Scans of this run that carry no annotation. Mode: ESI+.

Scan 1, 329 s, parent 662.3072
mass_to_charge: [89.0585, 102.0661, 124.0794, 133.0847, 177.1099, 412.2829, 452.2684, 470.2829, 471.2859, 472.2932, 486.2493, 504.2592, 662.3073]
rel_int: [6, 3, 3, 9, 3, 2, 2, 100, 32, 5, 3, 3, 29]

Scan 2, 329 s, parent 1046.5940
mass_to_charge: [319.2388, 337.2495, 338.2541, 412.2806, 413.2835, 414.2872, 430.2914, 431.2929, 448.3007, 449.3046, 586.2959, 604.3074, 605.3094, 622.3143, 623.3186, 637.3091, 640.3248, 641.3313]
rel_int: [4, 24, 7, 100, 30, 4, 11, 4, 8, 3, 3, 15, 6, 12, 3, 2, 10, 4]

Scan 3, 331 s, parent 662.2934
mass_to_charge: [89.0572, 102.0640, 123.0373, 124.0773, 133.0824, 144.0727, 146.0894, 166.0845, 177.1078, 188.0971, 197.0732, 221.1338, 232.1232, 233.0619, 251.0732, 254.1334, 262.1176, 452.2668, 470.2744, 471.2787, 472.2839, 662.2952]
rel_int: [11, 4, 5, 5, 18, 9, 3, 8, 8, 4, 4, 4, 6, 3, 3, 3, 3, 3, 100, 32, 4, 23]

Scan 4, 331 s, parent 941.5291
mass_to_charge: [80.0542, 87.0420, 89.0575, 113.0561, 123.0366, 124.0762, 131.0677, 133.0816, 137.0538, 144.0725, 146.0920, 155.0961, 168.1034, 175.0887, 177.1083, 188.0975, 197.0742, 199.1171, 221.1327, 295.1333, 355.2495, 459.2098]
rel_int: [11, 16, 51, 12, 12, 19, 16, 100, 13, 10, 12, 12, 9, 13, 38, 10, 9, 12, 10, 11, 11, 10]

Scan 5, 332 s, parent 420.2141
mass_to_charge: [130.0605, 164.0652, 166.0805, 167.0838, 180.0945, 235.1148, 236.1220, 277.1244, 280.1115, 295.1341, 296.1373, 297.1400]
rel_int: [15, 2, 27, 3, 9, 2, 2, 4, 3, 100, 21, 3]

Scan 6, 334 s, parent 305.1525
mass_to_charge: [68.9953, 87.0061, 111.0051, 114.9993, 129.0151, 130.0185, 138.9992, 140.0030, 157.0096, 175.0205, 180.0960, 185.0750, 305.1537]
rel_int: [5, 5, 40, 4, 86, 4, 100, 5, 20, 3, 5, 5, 10]

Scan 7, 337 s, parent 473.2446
mass_to_charge: [95.0829, 133.0963, 135.1133, 147.1136, 149.1280, 161.1293, 163.1439, 175.1434, 177.1231, 193.1168, 195.1341, 201.1595, 207.1337, 215.1738, 221.1489, 247.1626, 257.2199, 261.1781, 275.1941, 289.2079, 357.2694, 358.2723]
rel_int: [5, 4, 9, 7, 10, 11, 7, 10, 5, 4, 8, 6, 5, 6, 5, 8, 6, 4, 12, 5, 100, 26]

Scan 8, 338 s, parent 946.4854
mass_to_charge: [195.0938, 197.0722, 247.1630, 337.2457, 338.2474, 339.2563, 355.2539, 356.2568, 357.2695, 358.2741, 359.2704, 371.2470, 373.2643, 374.2689, 375.2780, 505.2649, 506.2713, 541.2554]
rel_int: [2, 3, 4, 3, 2, 2, 96, 23, 100, 24, 3, 4, 18, 4, 3, 19, 7, 2]

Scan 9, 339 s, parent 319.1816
mass_to_charge: [107.0834, 121.0993, 135.0771, 137.0919, 149.0915, 161.0906, 165.0864, 166.0890, 171.1125, 175.1051, 177.0861, 189.0858, 191.1003, 199.1078, 203.1019, 204.1064, 205.1167, 217.1144, 255.1686, 268.1400, 283.1612, 301.1721]
rel_int: [8, 5, 6, 14, 16, 6, 100, 12, 5, 4, 16, 19, 8, 4, 41, 5, 4, 5, 4, 4, 8, 6]

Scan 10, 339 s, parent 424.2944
mass_to_charge: [147.1125, 159.1141, 161.1293, 165.0858, 183.1126, 185.1300, 211.1427, 225.1570, 229.1511, 245.1478, 253.1897, 259.1622, 261.1767, 317.2171, 335.2296, 336.2320, 353.2386, 354.2408, 355.2531, 371.2485, 372.2520, 373.2535]
rel_int: [3, 3, 3, 3, 3, 3, 5, 3, 5, 4, 3, 4, 3, 4, 14, 4, 37, 10, 4, 100, 19, 4]

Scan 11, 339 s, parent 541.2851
mass_to_charge: [121.0990, 123.0381, 133.0975, 139.0724, 145.0964, 159.1125, 161.1268, 162.1082, 209.0728, 213.1580, 223.0868, 227.1344, 227.1718, 237.1038, 245.1485, 247.1636, 261.1763, 273.1781, 337.2436, 355.2536, 356.2573, 373.2608]
rel_int: [4, 4, 4, 4, 4, 4, 3, 31, 5, 7, 3, 4, 4, 4, 8, 7, 4, 5, 4, 100, 31, 6]

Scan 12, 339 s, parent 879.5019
mass_to_charge: [181.0805, 255.1138, 335.2300, 353.2383, 354.2405, 355.2533, 356.2574, 357.2686, 358.2710, 371.2479, 372.2536, 373.2629, 374.2668, 389.2576, 429.2499, 471.2106, 473.2228, 473.3111, 475.2086, 752.3415, 876.4128, 877.4112]
rel_int: [5, 5, 7, 25, 7, 43, 13, 30, 6, 100, 26, 46, 8, 8, 5, 8, 7, 6, 5, 5, 12, 8]

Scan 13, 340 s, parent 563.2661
mass_to_charge: [93.0682, 123.0387, 123.0784, 133.0827, 137.0538, 147.1143, 165.0875, 195.0943, 209.0714, 211.0890, 249.1050, 261.1041, 295.1078, 355.2557, 357.2610, 371.2449, 413.2559, 414.2583, 429.2344, 431.2644, 561.3289, 563.2702]
rel_int: [12, 10, 11, 11, 12, 11, 13, 11, 17, 15, 14, 12, 14, 37, 10, 11, 100, 33, 11, 28, 14, 27]

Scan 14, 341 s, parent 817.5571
mass_to_charge: [245.1465, 337.2427, 355.2530, 356.2560, 357.2593, 373.2628, 374.2659, 375.2688, 391.2722]
rel_int: [3, 5, 100, 34, 4, 64, 21, 3, 2]

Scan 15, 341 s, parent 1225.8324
mass_to_charge: [337.2429, 355.2529, 356.2563, 357.2590, 373.2632, 374.2662, 375.2690, 391.2727, 392.2761, 781.5377, 782.5408, 799.5472, 800.5505, 817.5573, 818.5604, 819.5634]
rel_int: [3, 72, 20, 3, 100, 37, 5, 10, 3, 4, 2, 12, 6, 35, 22, 6]

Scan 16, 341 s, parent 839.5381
mass_to_charge: [355.2527, 356.2563, 373.2626, 374.2666, 431.2640, 432.2676, 433.2710, 449.2740, 839.5372]
rel_int: [11, 7, 7, 5, 100, 28, 4, 5, 3]

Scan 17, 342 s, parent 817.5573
mass_to_charge: [213.1571, 245.1462, 319.2324, 337.2423, 338.2458, 355.2527, 356.2556, 357.2587, 373.2625, 374.2655, 375.2681, 391.2717]
rel_int: [3, 5, 4, 9, 2, 100, 54, 6, 81, 28, 3, 3]

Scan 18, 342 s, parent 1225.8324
mass_to_charge: [337.2420, 355.2527, 356.2558, 357.2589, 373.2628, 374.2659, 375.2689, 391.2721, 392.2758, 781.5372, 799.5466, 800.5501, 817.5568, 818.5599, 819.5632]
rel_int: [3, 72, 21, 3, 100, 36, 5, 10, 3, 3, 11, 6, 33, 20, 5]

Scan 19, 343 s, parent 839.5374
mass_to_charge: [355.2524, 356.2562, 373.2623, 374.2660, 431.2638, 432.2674, 433.2702, 449.2734, 839.5370]
rel_int: [13, 7, 8, 5, 100, 28, 4, 5, 3]

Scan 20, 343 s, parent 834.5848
mass_to_charge: [337.2446, 355.2537, 356.2572, 357.2599, 373.2635, 374.2671, 375.2706, 387.2409, 391.2725, 392.2784, 426.3098, 427.3120, 431.2652, 432.2688, 449.2747, 817.5601]
rel_int: [4, 100, 26, 3, 86, 23, 3, 2, 7, 2, 23, 7, 94, 9, 5, 3]

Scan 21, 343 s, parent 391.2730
mass_to_charge: [105.0667, 107.0827, 119.0821, 133.0976, 145.0967, 147.1124, 157.0966, 159.1127, 161.1279, 171.1115, 175.1428, 185.1271, 193.1164, 199.1425, 207.1317, 213.1577, 227.1739, 245.1469, 259.1615, 337.2439, 355.2530, 356.2570]
rel_int: [10, 10, 11, 14, 16, 15, 7, 21, 12, 9, 7, 7, 7, 11, 7, 34, 8, 8, 7, 11, 100, 20]

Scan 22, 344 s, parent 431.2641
mass_to_charge: [145.0969, 147.1121, 159.1119, 161.1279, 165.0866, 199.1440, 213.1598, 227.1742, 245.0409, 245.1477, 254.1970, 355.2534, 356.2556, 357.2578, 377.2325, 393.1982, 394.2028, 411.2106, 412.2129, 417.2267, 429.2212, 431.2645]
rel_int: [1, 1, 2, 1, 2, 2, 2, 1, 2, 1, 1, 14, 6, 2, 1, 4, 1, 5, 2, 1, 6, 100]

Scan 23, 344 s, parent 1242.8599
mass_to_charge: [355.2538, 356.2564, 373.2637, 374.2673, 375.2704, 391.2733, 392.2799, 426.3098, 427.3130, 428.3154, 431.2646, 432.2684, 449.2746, 591.2980, 799.5490, 800.5504, 817.5579, 818.5616, 819.5634, 834.5870, 839.5401, 840.5433]
rel_int: [46, 10, 100, 23, 4, 13, 4, 96, 25, 5, 66, 12, 3, 4, 7, 4, 52, 29, 8, 6, 23, 8]

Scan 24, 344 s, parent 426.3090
mass_to_charge: [133.0980, 145.0963, 147.1125, 159.1133, 173.1273, 199.1431, 213.1569, 227.1360, 227.1738, 245.1467, 247.1603, 255.2030, 261.1777, 273.1780, 319.2334, 337.2440, 355.2532, 356.2569, 357.2586, 373.2626, 393.2004, 411.2085]
rel_int: [4, 3, 4, 7, 3, 5, 8, 4, 4, 8, 4, 3, 3, 4, 3, 4, 100, 25, 4, 9, 3, 7]

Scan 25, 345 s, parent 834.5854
mass_to_charge: [245.1485, 337.2448, 355.2538, 356.2570, 357.2618, 373.2632, 374.2668, 375.2699, 391.2740, 392.2787, 426.3094, 427.3131, 429.2507, 431.2650, 432.2699, 449.2757, 799.5525, 817.5584, 818.5639]
rel_int: [2, 4, 100, 23, 4, 95, 28, 4, 8, 3, 33, 9, 3, 92, 9, 5, 2, 3, 2]

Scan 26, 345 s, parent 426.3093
mass_to_charge: [133.0978, 145.0976, 147.1123, 159.1128, 161.1279, 173.1276, 199.1430, 213.1579, 227.1381, 227.1750, 245.1481, 247.1611, 254.1966, 255.2029, 259.1609, 261.1786, 337.2423, 355.2537, 356.2564, 357.2622, 373.2635, 411.2091]
rel_int: [3, 3, 4, 6, 3, 4, 6, 8, 3, 5, 7, 3, 4, 3, 3, 3, 5, 100, 26, 2, 7, 5]

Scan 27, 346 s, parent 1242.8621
mass_to_charge: [355.2546, 356.2582, 373.2637, 374.2671, 375.2684, 391.2747, 426.3105, 427.3130, 428.3166, 431.2657, 432.2682, 591.3004, 592.3027, 799.5502, 800.5557, 817.5585, 818.5644, 819.5666, 834.5857, 835.5868, 839.5414, 840.5423]
rel_int: [45, 13, 96, 24, 3, 14, 100, 27, 5, 60, 10, 16, 6, 9, 4, 51, 30, 8, 7, 4, 22, 7]

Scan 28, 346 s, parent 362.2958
mass_to_charge: [91.0520, 92.0557, 270.2355, 271.2390, 362.2955]
rel_int: [72, 5, 90, 13, 100]

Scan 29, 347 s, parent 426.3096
mass_to_charge: [107.0835, 119.0821, 131.0820, 133.0987, 145.0976, 147.1124, 159.1122, 161.1281, 199.1435, 211.1429, 213.1582, 227.1715, 245.1480, 254.1966, 259.1615, 319.2351, 337.2440, 355.2535, 356.2570, 357.2605, 373.2638, 411.2069]
rel_int: [3, 3, 3, 4, 4, 4, 6, 3, 7, 3, 10, 4, 6, 3, 3, 4, 6, 100, 27, 3, 9, 4]

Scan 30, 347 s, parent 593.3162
mass_to_charge: [124.0727, 180.0970, 181.1014, 301.1473, 303.1620, 304.1651, 305.1713, 343.1564, 344.1618, 345.1681, 355.2527, 431.2636, 468.2365, 469.2397, 591.3003]
rel_int: [5, 100, 12, 4, 67, 11, 2, 21, 10, 3, 5, 2, 10, 4, 2]

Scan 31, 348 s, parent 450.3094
mass_to_charge: [107.0826, 121.0976, 135.1132, 145.0971, 147.1132, 149.1290, 158.0771, 161.1281, 163.1076, 175.1435, 177.1231, 189.1589, 201.1581, 211.1420, 213.1585, 215.1732, 321.2493, 322.2531, 339.2592, 340.2628, 414.2892, 415.2923]
rel_int: [13, 13, 17, 12, 19, 19, 24, 27, 13, 22, 13, 14, 42, 12, 14, 30, 40, 16, 66, 21, 100, 27]

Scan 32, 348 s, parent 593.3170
mass_to_charge: [124.0723, 180.0972, 181.1004, 303.1624, 304.1652, 343.1568, 344.1627, 468.2370, 469.2398]
rel_int: [6, 100, 12, 64, 12, 14, 9, 12, 4]

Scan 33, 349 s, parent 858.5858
mass_to_charge: [201.1570, 321.2526, 339.2586, 355.2550, 356.2575, 373.2650, 381.3059, 399.3153, 400.3186, 414.2894, 415.2933, 416.2954, 417.3250, 418.3283, 432.2990, 433.3023, 447.2393, 450.3080, 453.2021, 615.3013, 855.5038, 856.5110]
rel_int: [5, 4, 7, 27, 6, 14, 17, 39, 10, 100, 34, 5, 34, 8, 31, 10, 7, 6, 3, 5, 5, 4]

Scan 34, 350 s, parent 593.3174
mass_to_charge: [124.0724, 180.0973, 181.1006, 303.1625, 304.1661, 343.1568, 344.1631, 345.1665, 468.2370, 469.2397]
rel_int: [7, 100, 13, 52, 10, 14, 10, 2, 9, 3]

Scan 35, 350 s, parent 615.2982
mass_to_charge: [146.0542, 180.0976, 190.0792, 202.0788, 203.0814, 281.1541, 303.1623, 313.1443, 314.1470, 325.1433, 326.1473, 355.2581, 365.1316, 367.1546, 431.2651, 490.2201, 491.2234, 615.2985]
rel_int: [5, 4, 4, 53, 6, 4, 3, 100, 19, 47, 8, 3, 2, 3, 3, 8, 3, 35]

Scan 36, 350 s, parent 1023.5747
mass_to_charge: [313.1446, 314.1491, 325.1444, 326.1466, 490.2193, 615.2987, 616.3027, 617.2990]
rel_int: [21, 4, 14, 2, 3, 100, 36, 10]

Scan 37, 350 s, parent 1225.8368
mass_to_charge: [355.2541, 356.2558, 357.2585, 373.2641, 374.2678, 375.2708, 391.2766, 508.1992, 615.3040, 617.2712, 618.2823, 631.2642, 632.2667, 633.2682, 637.2797, 781.5409, 799.5468, 800.5523, 817.5598, 818.5598, 819.5643, 1223.5773]
rel_int: [57, 18, 3, 100, 25, 4, 5, 8, 4, 7, 3, 57, 25, 7, 15, 3, 6, 4, 24, 11, 4, 22]

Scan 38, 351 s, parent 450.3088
mass_to_charge: [107.0828, 109.0995, 119.0831, 133.0965, 145.0982, 147.1130, 158.0775, 159.1126, 161.1308, 173.1286, 177.1245, 199.1420, 201.1592, 213.1576, 215.1749, 321.2510, 339.2602, 340.2643, 381.3051, 399.3144, 414.2894, 415.2940]
rel_int: [19, 17, 18, 24, 27, 23, 27, 31, 26, 18, 20, 23, 32, 23, 23, 29, 46, 19, 55, 27, 100, 37]

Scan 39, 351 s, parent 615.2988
mass_to_charge: [123.0391, 146.0532, 180.0988, 181.0796, 190.0805, 197.0727, 202.0785, 203.0802, 223.0889, 237.1048, 281.1582, 313.1444, 314.1486, 325.1454, 326.1461, 329.1472, 341.1473, 366.1451, 367.1608, 431.2679, 490.2188, 615.2990]
rel_int: [4, 6, 4, 5, 5, 4, 60, 6, 4, 5, 6, 100, 24, 55, 11, 4, 4, 3, 4, 10, 10, 31]

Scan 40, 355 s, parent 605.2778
mass_to_charge: [165.0867, 215.0109, 355.2540, 356.2589, 413.2563, 414.2597, 415.2646, 429.2190, 431.2650, 432.2690, 605.2775]
rel_int: [6, 21, 6, 2, 100, 27, 4, 2, 12, 4, 29]

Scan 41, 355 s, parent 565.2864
mass_to_charge: [105.0665, 145.0974, 159.1119, 161.1288, 175.0202, 185.1282, 199.1444, 201.1565, 209.1275, 213.1576, 227.1380, 227.1726, 245.1484, 247.1630, 259.1647, 261.1781, 273.1767, 319.2346, 337.2452, 355.2543, 356.2586, 357.2613]
rel_int: [3, 7, 3, 4, 11, 4, 5, 3, 3, 6, 3, 3, 9, 7, 4, 3, 4, 4, 5, 100, 26, 3]

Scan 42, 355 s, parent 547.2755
mass_to_charge: [119.0828, 121.0984, 123.0394, 133.0975, 145.0968, 147.1131, 159.1106, 173.1282, 185.1290, 199.1426, 209.1272, 213.1566, 227.1737, 245.1490, 247.1639, 254.1952, 261.1782, 273.1782, 319.2348, 337.2447, 355.2552, 356.2572]
rel_int: [6, 5, 6, 7, 7, 7, 7, 7, 8, 8, 5, 10, 6, 10, 8, 7, 4, 5, 8, 8, 100, 27]

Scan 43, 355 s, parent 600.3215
mass_to_charge: [123.0378, 159.1136, 181.0803, 199.1428, 213.1576, 215.0107, 227.1374, 237.1013, 245.1471, 247.1634, 295.1422, 319.2324, 337.2426, 355.2537, 356.2584, 357.2598, 373.2636, 413.2564, 431.2681, 447.2291, 465.2406, 547.2757]
rel_int: [3, 3, 2, 2, 3, 7, 2, 2, 5, 3, 2, 4, 4, 100, 27, 4, 5, 41, 5, 3, 2, 4]

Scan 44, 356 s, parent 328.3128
mass_to_charge: [98.9811, 170.1506, 184.2014, 186.1434, 186.2172, 187.2206, 188.1599, 189.1629, 328.3131]
rel_int: [1, 3, 1, 1, 9, 1, 13, 1, 100]

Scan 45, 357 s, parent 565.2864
mass_to_charge: [101.0564, 123.0379, 135.1132, 145.0978, 159.1121, 175.0189, 193.0778, 199.1436, 209.0743, 213.1591, 237.1035, 245.1458, 247.1614, 254.1945, 261.1754, 273.1754, 319.2317, 337.2420, 355.2552, 356.2579, 357.2636, 565.2812]
rel_int: [5, 4, 5, 5, 7, 14, 4, 6, 5, 4, 5, 9, 8, 4, 6, 6, 5, 7, 100, 31, 6, 5]

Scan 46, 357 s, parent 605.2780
mass_to_charge: [97.0620, 123.0381, 123.0778, 137.0535, 139.0045, 165.0874, 169.0845, 197.0733, 209.0774, 215.0109, 223.0922, 267.1087, 329.1548, 355.2549, 356.2565, 357.2647, 413.2569, 414.2590, 415.2604, 431.2650, 432.2681, 605.2775]
rel_int: [2, 5, 3, 3, 2, 11, 3, 3, 2, 23, 2, 3, 2, 3, 2, 2, 100, 34, 4, 12, 3, 25]

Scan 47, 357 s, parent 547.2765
mass_to_charge: [123.0402, 123.0795, 133.0970, 137.0544, 159.1107, 179.1019, 181.0782, 183.1128, 193.1175, 197.0717, 209.0744, 213.1572, 227.1375, 247.1632, 259.1625, 267.1126, 283.1068, 319.2312, 355.2540, 356.2575, 545.2838, 545.3379]
rel_int: [17, 11, 10, 11, 9, 18, 16, 9, 9, 19, 10, 11, 13, 17, 13, 13, 9, 10, 100, 29, 11, 18]

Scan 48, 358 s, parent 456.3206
mass_to_charge: [85.0264, 97.0651, 109.0986, 121.0981, 123.0376, 123.0767, 133.0982, 135.1131, 137.0533, 144.0981, 145.0975, 147.1129, 149.1272, 161.1288, 173.1268, 197.0757, 209.0748, 259.1996, 277.2096, 361.2261, 379.2400, 456.3203]
rel_int: [35, 6, 11, 16, 10, 8, 5, 15, 6, 8, 6, 8, 5, 5, 6, 5, 7, 8, 25, 8, 8, 100]

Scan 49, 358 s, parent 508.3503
mass_to_charge: [95.0839, 107.0834, 135.1132, 145.0966, 147.1135, 157.0964, 159.1141, 171.1134, 173.1283, 199.1429, 200.1232, 213.1598, 227.1747, 253.1888, 255.2039, 269.1839, 281.2195, 361.2816, 379.2904, 380.2949, 454.3196, 455.3234]
rel_int: [10, 8, 7, 15, 9, 10, 15, 10, 10, 8, 12, 15, 16, 30, 13, 11, 13, 9, 48, 12, 100, 26]

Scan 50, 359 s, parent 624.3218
mass_to_charge: [147.1128, 149.1284, 158.0771, 161.1274, 175.1444, 177.1233, 189.1592, 201.1588, 211.1433, 215.1736, 238.1393, 252.1538, 321.2500, 339.2594, 340.2632, 393.9594, 414.2899, 415.2930, 477.9786, 539.9929, 558.0011, 622.0126]
rel_int: [3, 3, 8, 4, 7, 3, 3, 17, 3, 11, 3, 3, 8, 18, 4, 3, 47, 15, 6, 12, 4, 100]

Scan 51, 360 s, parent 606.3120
mass_to_charge: [123.0377, 133.0974, 137.0535, 149.1289, 158.0773, 165.0871, 175.0201, 175.1443, 177.1213, 197.0734, 201.1589, 202.1624, 209.0735, 215.0113, 215.1739, 255.1130, 321.2505, 339.2598, 413.2563, 414.2893, 415.2881, 431.2603]
rel_int: [20, 9, 13, 9, 20, 17, 14, 17, 9, 9, 43, 9, 11, 13, 16, 10, 16, 53, 74, 100, 24, 11]

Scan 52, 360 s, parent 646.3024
mass_to_charge: [97.0624, 123.0379, 123.0776, 137.0531, 181.0779, 197.0746, 215.0104, 253.1342, 255.1141, 295.1434, 325.1567, 414.2922, 415.2957, 416.3006, 436.2728, 454.2813, 455.2834, 456.2866, 457.2850, 646.3050]
rel_int: [3, 6, 2, 3, 4, 4, 7, 2, 3, 2, 2, 3, 2, 3, 3, 100, 30, 4, 3, 21]

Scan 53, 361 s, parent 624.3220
mass_to_charge: [175.1445, 201.1592, 215.1746, 247.0370, 321.2501, 339.2585, 393.9623, 413.9655, 414.2894, 415.2943, 455.9747, 475.9846, 477.9781, 539.9918, 558.0032, 622.0134]
rel_int: [2, 5, 3, 9, 3, 5, 3, 2, 13, 4, 3, 3, 5, 14, 4, 100]

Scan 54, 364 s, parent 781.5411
mass_to_charge: [247.1629, 319.2340, 337.2442, 338.2471, 355.2543, 356.2577, 357.2604, 373.2643, 374.2675, 375.2713, 391.2746, 392.2778]
rel_int: [2, 4, 30, 9, 100, 29, 4, 85, 24, 3, 25, 8]

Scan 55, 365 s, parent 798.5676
mass_to_charge: [123.0390, 159.1130, 165.0868, 197.0737, 337.2436, 338.2463, 353.2380, 355.2546, 356.2572, 357.2657, 373.2639, 374.2687, 375.2718, 391.2746, 392.2775, 393.2794, 408.3014, 409.3054, 413.2563, 414.2599, 431.2659, 447.2299]
rel_int: [4, 2, 3, 2, 12, 5, 3, 78, 20, 3, 100, 26, 5, 88, 28, 3, 9, 3, 72, 5, 3, 2]

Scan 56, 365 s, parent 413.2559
mass_to_charge: [81.0678, 95.0850, 107.0818, 113.0572, 123.0404, 123.0772, 133.0984, 135.0766, 137.0910, 143.0843, 157.0162, 158.1053, 159.1153, 160.1192, 209.0743, 211.1436, 223.0895, 337.2465, 355.2550, 356.2581, 411.2094, 413.2561]
rel_int: [10, 9, 8, 13, 8, 24, 12, 11, 9, 8, 8, 8, 9, 9, 18, 13, 14, 18, 18, 17, 22, 100]

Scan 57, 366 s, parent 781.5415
mass_to_charge: [99.0431, 123.0404, 123.0781, 137.0531, 181.0782, 193.0786, 195.0950, 197.0755, 209.0752, 237.1018, 255.1166, 295.1469, 337.2441, 338.2471, 355.2558, 356.2585, 357.2615, 373.2654, 374.2682, 375.2657, 391.2749, 392.2775]
rel_int: [4, 5, 4, 4, 7, 4, 3, 3, 4, 3, 5, 3, 29, 5, 100, 23, 4, 72, 20, 4, 13, 5]

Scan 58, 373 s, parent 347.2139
mass_to_charge: [97.0618, 123.0764, 123.1160, 147.1146, 149.0931, 149.1309, 151.0715, 153.0872, 159.1132, 163.1086, 165.0876, 175.1059, 177.0848, 177.1218, 189.0883, 191.1025, 203.1017, 204.1057, 205.1159, 217.1180, 311.1925, 329.2005]
rel_int: [14, 19, 9, 10, 23, 9, 9, 10, 22, 8, 100, 9, 10, 15, 17, 8, 76, 13, 14, 12, 8, 16]

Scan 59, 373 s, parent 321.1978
mass_to_charge: [95.0840, 97.0619, 109.0619, 109.0995, 119.0815, 121.0959, 123.0776, 123.1144, 137.0557, 137.0922, 138.1002, 151.0723, 164.0791, 165.0875, 166.0924, 177.0897, 191.1040, 203.1034, 235.1206, 319.1329, 319.1837, 321.1949]
rel_int: [4, 2, 3, 3, 4, 2, 3, 6, 7, 11, 2, 3, 4, 100, 12, 5, 3, 3, 2, 3, 3, 5]

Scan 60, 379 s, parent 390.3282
mass_to_charge: [91.0525, 92.0545, 93.0691, 97.0618, 105.0674, 107.0823, 111.0772, 119.0817, 121.1011, 123.0770, 133.0952, 147.1108, 149.1289, 156.0607, 165.0861, 173.1284, 245.1532, 298.2675, 299.2709, 353.2451, 356.2558, 390.3281]
rel_int: [40, 4, 2, 7, 3, 3, 3, 3, 3, 6, 6, 3, 2, 2, 4, 2, 2, 71, 11, 3, 3, 100]

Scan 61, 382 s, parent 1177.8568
mass_to_charge: [339.2610, 357.2708, 358.2740, 359.2769, 375.2809, 376.2839, 785.5738]
rel_int: [3, 100, 26, 3, 10, 3, 2]

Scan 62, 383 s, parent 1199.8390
mass_to_charge: [357.2704, 358.2737, 415.2728, 416.2765, 417.2790, 433.2821, 434.2863, 807.5557, 808.5592]
rel_int: [12, 3, 100, 26, 5, 20, 5, 4, 2]

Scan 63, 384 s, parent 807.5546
mass_to_charge: [123.0394, 181.0805, 193.0792, 197.0743, 209.0747, 211.0905, 237.1056, 255.1154, 267.1136, 283.1078, 357.2718, 358.2773, 359.2761, 415.1835, 415.2729, 416.2755, 417.2769, 419.1737, 433.2832, 434.2882, 449.2411, 459.2120]
rel_int: [5, 3, 3, 4, 6, 4, 3, 4, 2, 2, 10, 4, 2, 6, 100, 31, 5, 3, 20, 7, 3, 2]

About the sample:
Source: Homo sapiens
MS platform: maXis
Extract: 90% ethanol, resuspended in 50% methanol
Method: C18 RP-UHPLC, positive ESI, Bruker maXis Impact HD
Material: feces (swab extract)
Study: feeding study
